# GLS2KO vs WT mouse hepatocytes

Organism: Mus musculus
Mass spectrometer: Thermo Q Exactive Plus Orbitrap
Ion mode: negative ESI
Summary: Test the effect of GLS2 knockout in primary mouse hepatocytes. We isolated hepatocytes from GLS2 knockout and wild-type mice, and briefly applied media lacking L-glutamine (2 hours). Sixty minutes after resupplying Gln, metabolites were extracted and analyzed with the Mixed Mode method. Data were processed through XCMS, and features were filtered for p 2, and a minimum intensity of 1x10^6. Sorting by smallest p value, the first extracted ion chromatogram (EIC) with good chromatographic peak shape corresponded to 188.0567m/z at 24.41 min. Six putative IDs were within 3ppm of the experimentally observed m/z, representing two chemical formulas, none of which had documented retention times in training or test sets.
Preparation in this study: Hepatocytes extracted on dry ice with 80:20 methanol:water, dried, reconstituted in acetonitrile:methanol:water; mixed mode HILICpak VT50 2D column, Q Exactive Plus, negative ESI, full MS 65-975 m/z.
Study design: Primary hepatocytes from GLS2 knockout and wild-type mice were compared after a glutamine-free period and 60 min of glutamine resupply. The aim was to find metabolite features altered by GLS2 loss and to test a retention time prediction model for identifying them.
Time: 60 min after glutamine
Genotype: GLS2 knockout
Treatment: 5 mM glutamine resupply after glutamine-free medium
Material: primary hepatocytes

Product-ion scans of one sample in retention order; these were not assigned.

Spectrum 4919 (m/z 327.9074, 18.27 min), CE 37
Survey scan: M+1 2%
   Product m/z             RA
      126.9053            999
      139.1741             10

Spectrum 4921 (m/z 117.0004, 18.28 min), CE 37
   Product m/z             RA
       73.0295            999
       69.7194            183
      100.5635            181
       62.1867            176
       83.2813            168

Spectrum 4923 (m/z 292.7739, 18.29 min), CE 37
   Product m/z             RA
      126.9053            999
      292.7740            361

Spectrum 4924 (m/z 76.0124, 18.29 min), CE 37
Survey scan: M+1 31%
   Product m/z             RA
       76.0124            999
       72.3974            215
       53.8468            135
       67.6593            123

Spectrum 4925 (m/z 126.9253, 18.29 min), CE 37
   Product m/z             RA
      126.9053            999

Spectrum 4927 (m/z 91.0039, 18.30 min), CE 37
   Product m/z             RA
       71.2708            999
       52.0516            301
       87.5278            265
       83.5712            238

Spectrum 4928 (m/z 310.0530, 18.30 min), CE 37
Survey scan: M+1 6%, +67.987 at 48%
   Product m/z             RA
      102.0562            999
      170.0442            577
      174.0779            329
      126.9055            238

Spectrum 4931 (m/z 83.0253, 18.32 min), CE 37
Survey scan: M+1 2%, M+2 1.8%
   Product m/z             RA
       83.0252            999
       72.2678            108
       77.1440             54
       59.7235             49

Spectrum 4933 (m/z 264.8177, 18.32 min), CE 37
   Product m/z             RA
       98.9492            999
      126.9052            561
      112.9860             82
      197.2888             58
       98.6791             52
       85.7761             51
       60.7263             47

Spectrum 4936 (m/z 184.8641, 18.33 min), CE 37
   Product m/z             RA
      126.9054            999
      184.8643            265
       72.8220             63
       71.0327             45
       72.2010             43
      131.6036             43
      176.4448             42
       67.6101             41
      117.8196             38
      135.2132             34

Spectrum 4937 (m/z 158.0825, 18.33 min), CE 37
   Product m/z             RA
       72.0457            999
      158.0831            252

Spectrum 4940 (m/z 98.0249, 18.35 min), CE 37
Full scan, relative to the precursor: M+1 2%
   Product m/z             RA
       72.5517            999
       98.0252            525

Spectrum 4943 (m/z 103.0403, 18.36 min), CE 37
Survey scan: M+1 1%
   Product m/z             RA
       59.0138            999
      103.0401            193
       98.9662             44

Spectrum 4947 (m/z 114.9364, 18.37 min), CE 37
   Product m/z             RA
      114.9366            999
       72.3973             69
       72.3937             50
       55.4814             44
       71.8519             44
       54.8088             40

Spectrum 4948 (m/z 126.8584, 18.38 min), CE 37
   Product m/z             RA
      126.9053            999
      127.0486              6

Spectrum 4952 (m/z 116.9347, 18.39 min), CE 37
   Product m/z             RA
      116.9353            999
       73.0296            560
       71.2897            536
       88.5316            102
       53.4500            102
       53.8416             91
       50.6011             83
       92.6399             82
       54.0031             81

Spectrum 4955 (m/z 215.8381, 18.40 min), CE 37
   Product m/z             RA
      215.8382            999
      126.9052            508
       72.6178             46
      170.4205             33
      143.8768             31
      148.3325             30
       99.5252             29
      154.7844             29
      131.7881             27
      133.8040             26
      161.3962             25
       91.7866             25
       54.1074             25

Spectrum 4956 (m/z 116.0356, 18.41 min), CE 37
   Product m/z             RA
       71.3299            999
       64.8691            193

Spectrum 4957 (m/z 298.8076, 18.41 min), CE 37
   Product m/z             RA
      126.9053            999
      104.3711            747
      209.6011            705
       92.8745            645
      119.9475            620
       66.2024            614

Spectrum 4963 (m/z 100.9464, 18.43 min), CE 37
   Product m/z             RA
      100.9463            999
       84.9513             45
       71.0279              8

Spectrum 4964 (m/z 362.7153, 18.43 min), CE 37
   Product m/z             RA
      362.7154            999
      126.9054            671
       63.8992            105
      246.0976             96

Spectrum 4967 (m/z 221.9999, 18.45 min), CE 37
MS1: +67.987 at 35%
   Product m/z             RA
      154.0125            999
       71.0140            164
      222.0002             50
       85.9760             22
      174.0783             22
       67.0508             22
      134.8463             21
      106.0999             19

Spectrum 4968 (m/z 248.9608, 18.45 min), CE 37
   Product m/z             RA
       98.9492            999
      126.9052             99
      112.9858             91

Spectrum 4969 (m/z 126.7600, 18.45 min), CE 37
   Product m/z             RA
      126.9053            999
      127.0515             10

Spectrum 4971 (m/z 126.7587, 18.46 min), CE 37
   Product m/z             RA
      126.9053            999
      127.0493              7

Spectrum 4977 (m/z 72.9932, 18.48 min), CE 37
   Product m/z             RA
       53.0875            999

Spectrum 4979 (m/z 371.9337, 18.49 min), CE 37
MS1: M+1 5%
   Product m/z             RA
      126.9053            999

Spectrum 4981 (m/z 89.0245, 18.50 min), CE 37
   Product m/z             RA
       89.0245            999
       83.1670            259
       62.8524            253
       53.0563            232
       64.6062            205

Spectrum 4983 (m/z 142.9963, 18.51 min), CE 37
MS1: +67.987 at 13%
   Product m/z             RA
       75.0089            999
       53.0210            125
       50.9066             94
      101.8937             92

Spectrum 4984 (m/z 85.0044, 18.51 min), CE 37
   Product m/z             RA
       85.0047            999
       72.3824            916
       72.8738            678
       50.6842            522

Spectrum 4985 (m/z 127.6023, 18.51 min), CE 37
   Product m/z             RA
       97.7176            999
      110.2303            939
       62.1414            789
       53.1811            780

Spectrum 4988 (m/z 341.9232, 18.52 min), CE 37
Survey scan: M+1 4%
   Product m/z             RA
      126.9053            999
       71.4333             95
       71.4298             48
      161.6721             40
      110.9100             36
      154.6293             31
      116.3297             30
      105.6661             29

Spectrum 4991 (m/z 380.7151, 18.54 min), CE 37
   Product m/z             RA
      126.9053            999
      380.7151             95

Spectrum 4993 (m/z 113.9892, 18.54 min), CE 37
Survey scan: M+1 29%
   Product m/z             RA
       74.9710            999
       97.0397            998
       96.0866            979

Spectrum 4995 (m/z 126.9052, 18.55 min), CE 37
   Product m/z             RA
      126.9052            999

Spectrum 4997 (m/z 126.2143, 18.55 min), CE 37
   Product m/z             RA
      126.2165            999

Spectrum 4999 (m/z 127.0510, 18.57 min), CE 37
   Product m/z             RA
      126.9053            999

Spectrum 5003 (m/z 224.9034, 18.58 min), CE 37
   Product m/z             RA
      126.9053            999
       76.7597             17
      100.8441             16
       73.0062             15
      137.9435             14
       78.7858             14
       86.7110             13
       63.7913             13
      161.7703             13
       53.7735             13
       65.4929             13

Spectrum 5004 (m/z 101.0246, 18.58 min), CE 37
   Product m/z             RA
       84.9513            999

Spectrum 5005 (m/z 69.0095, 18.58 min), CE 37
   Product m/z             RA
       69.0094            999

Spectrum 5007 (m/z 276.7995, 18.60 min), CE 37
   Product m/z             RA
      126.9053            999
      276.7999            799

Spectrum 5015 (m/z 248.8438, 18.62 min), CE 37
   Product m/z             RA
       98.9493            999
      248.8441            183
      126.9053            109
      112.9860            102

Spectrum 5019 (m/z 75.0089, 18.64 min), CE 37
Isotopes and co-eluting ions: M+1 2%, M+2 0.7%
   Product m/z             RA
       75.0089            999
       72.9933             60

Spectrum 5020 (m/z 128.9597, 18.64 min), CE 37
   Product m/z             RA
       72.9461            999
       72.9496            622
      123.8620            619
       92.5159            572

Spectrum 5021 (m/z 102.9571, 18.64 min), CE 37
   Product m/z             RA
       59.0138            999
       67.9430             38

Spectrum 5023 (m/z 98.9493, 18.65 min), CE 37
   Product m/z             RA
       98.9493            999
       82.9544             44

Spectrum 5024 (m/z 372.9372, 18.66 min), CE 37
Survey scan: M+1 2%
   Product m/z             RA
      126.9054            999
       72.4036             60
      103.4674             32
      233.3795             31
       64.3205             30
       73.2228             28

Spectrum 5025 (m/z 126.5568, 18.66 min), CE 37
   Product m/z             RA
      126.9054            999
      127.0497              6

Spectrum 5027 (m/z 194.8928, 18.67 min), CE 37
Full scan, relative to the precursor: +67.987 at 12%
   Product m/z             RA
      126.9053            999
      194.8929             31
       71.5050             14

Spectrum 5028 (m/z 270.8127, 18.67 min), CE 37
   Product m/z             RA
      126.9054            999
      270.8120             31
      171.8212             17
      164.1751             15

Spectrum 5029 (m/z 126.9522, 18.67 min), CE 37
   Product m/z             RA
      126.9053            999
      127.0516              9
